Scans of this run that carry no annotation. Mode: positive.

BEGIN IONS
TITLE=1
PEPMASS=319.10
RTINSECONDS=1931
317.08 92
319.08 999
319.21 97
END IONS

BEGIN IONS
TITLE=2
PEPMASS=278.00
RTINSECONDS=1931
276.06 424
278.03 999
END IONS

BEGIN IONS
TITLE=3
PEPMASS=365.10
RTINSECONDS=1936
287.95 22
365.21 999
END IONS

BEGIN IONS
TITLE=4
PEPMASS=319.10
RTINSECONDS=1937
317.08 53
319.18 999
END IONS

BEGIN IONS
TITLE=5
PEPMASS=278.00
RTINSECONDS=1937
276.04 491
278.01 999
278.22 369
END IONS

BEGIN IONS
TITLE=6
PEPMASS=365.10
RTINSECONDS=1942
287.95 25
365.21 999
END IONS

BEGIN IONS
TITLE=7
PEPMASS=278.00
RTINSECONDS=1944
276.10 686
277.79 336
278.19 999
278.38 318
END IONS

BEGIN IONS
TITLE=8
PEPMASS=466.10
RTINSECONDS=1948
464.20 94
466.15 999
466.43 366
END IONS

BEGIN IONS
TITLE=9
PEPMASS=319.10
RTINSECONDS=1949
317.12 313
319.00 999
END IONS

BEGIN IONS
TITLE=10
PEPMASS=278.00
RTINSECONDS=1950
276.11 999
277.85 314
278.22 686
278.36 142
END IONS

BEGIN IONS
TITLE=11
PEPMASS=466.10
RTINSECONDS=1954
464.17 434
466.15 999
466.39 255
END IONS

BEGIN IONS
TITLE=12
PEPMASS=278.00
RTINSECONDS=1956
276.11 999
278.10 936
278.30 186
END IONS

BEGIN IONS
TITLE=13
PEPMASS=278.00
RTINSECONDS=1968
275.99 103
276.24 135
277.94 503
278.17 999
278.37 208
END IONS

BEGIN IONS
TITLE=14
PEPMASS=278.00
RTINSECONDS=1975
276.16 376
277.91 369
278.19 999
END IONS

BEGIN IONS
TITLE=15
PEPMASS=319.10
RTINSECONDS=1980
317.15 44
317.45 23
319.07 999
319.35 149
END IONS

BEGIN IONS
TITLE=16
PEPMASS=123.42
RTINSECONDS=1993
95.95 1
97.00 1
123.30 999
123.67 181
END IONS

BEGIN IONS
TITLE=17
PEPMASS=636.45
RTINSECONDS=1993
251.16 315
267.24 310
283.07 376
285.02 641
303.12 327
313.18 356
325.14 525
329.16 999
357.17 752
359.15 316
433.15 324
451.08 433
463.45 544
489.27 525
505.25 402
551.29 604
561.28 322
603.29 317
END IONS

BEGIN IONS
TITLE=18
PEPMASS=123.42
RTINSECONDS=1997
95.91 1
123.30 999
123.68 186
END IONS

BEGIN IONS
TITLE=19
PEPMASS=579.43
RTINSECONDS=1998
208.95 870
222.96 447
252.98 529
255.04 565
283.06 701
285.07 437
290.12 412
325.04 470
356.20 441
357.15 999
367.21 501
371.09 669
373.15 472
397.20 405
423.12 443
425.16 555
505.20 629
561.48 468
END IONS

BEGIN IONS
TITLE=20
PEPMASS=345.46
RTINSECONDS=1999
123.21 116
137.02 195
179.09 132
197.10 100
213.06 245
255.14 100
255.94 81
267.20 153
271.05 999
271.45 106
272.10 159
293.43 126
309.07 158
311.16 178
327.15 422
327.50 131
329.18 199
345.17 347
END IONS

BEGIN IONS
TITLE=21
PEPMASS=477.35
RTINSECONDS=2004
181.03 326
182.99 175
197.07 682
225.13 182
251.11 197
255.09 999
269.08 278
271.00 340
285.05 300
327.11 203
329.11 696
347.14 177
403.28 473
404.25 196
425.22 228
441.16 279
459.22 786
459.61 202
END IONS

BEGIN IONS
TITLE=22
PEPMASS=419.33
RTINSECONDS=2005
121.28 179
123.18 169
149.26 157
157.02 159
178.92 145
193.09 160
197.03 322
211.14 226
253.01 193
255.17 188
271.05 507
341.28 167
345.10 999
345.46 191
348.20 194
383.16 192
400.15 237
401.23 823
END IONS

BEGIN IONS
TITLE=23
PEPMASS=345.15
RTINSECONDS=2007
123.04 31
137.17 37
197.07 648
197.49 67
271.12 999
271.40 203
271.68 26
END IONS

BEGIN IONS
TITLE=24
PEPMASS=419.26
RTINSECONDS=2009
137.30 312
165.07 130
194.99 122
197.08 198
211.03 276
213.02 179
270.20 98
271.06 458
283.06 102
285.12 136
287.07 226
341.19 128
345.18 999
345.59 106
347.20 139
383.12 139
384.29 110
401.23 333
END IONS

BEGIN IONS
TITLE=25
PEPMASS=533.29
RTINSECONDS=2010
181.05 999
193.01 465
197.18 759
209.08 629
251.09 511
253.05 507
255.05 888
271.07 494
285.10 648
311.12 735
329.14 639
357.09 468
401.14 483
455.21 464
459.23 498
481.34 448
514.27 564
515.32 936
END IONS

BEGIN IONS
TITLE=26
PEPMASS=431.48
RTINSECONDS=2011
141.25 303
169.12 217
179.05 262
197.00 209
208.98 720
211.07 430
213.02 274
223.06 705
225.11 391
267.02 223
271.09 525
283.07 999
299.08 360
339.06 247
342.10 221
357.21 581
412.16 263
413.19 788
END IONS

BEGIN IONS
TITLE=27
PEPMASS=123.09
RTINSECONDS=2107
95.92 1
123.30 999
END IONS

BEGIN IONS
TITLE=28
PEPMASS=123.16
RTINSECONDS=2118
95.50 17
95.86 3
123.29 999
END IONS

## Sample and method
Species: Heteropterys umbellata
Acquired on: Amazon SL (Bruker Daltonics amaZon series)
Preparation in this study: Dried plant material extracted with 80% ethanol. Phenomenex C18 Luna column (250x4.6 mm, 5 um), Bruker Amazon SL ion trap, ESI positive, MRM with diclofenac internal standard.
Material: leaves
Extract: 80% ethanol
Method: LC-MS/MS MRM positive mode, ion trap
Dataset: Quantification and validation (MRM) of analysis - compounds isolated from Heteropterys umbellata (Malpighiaceae)
MassIVE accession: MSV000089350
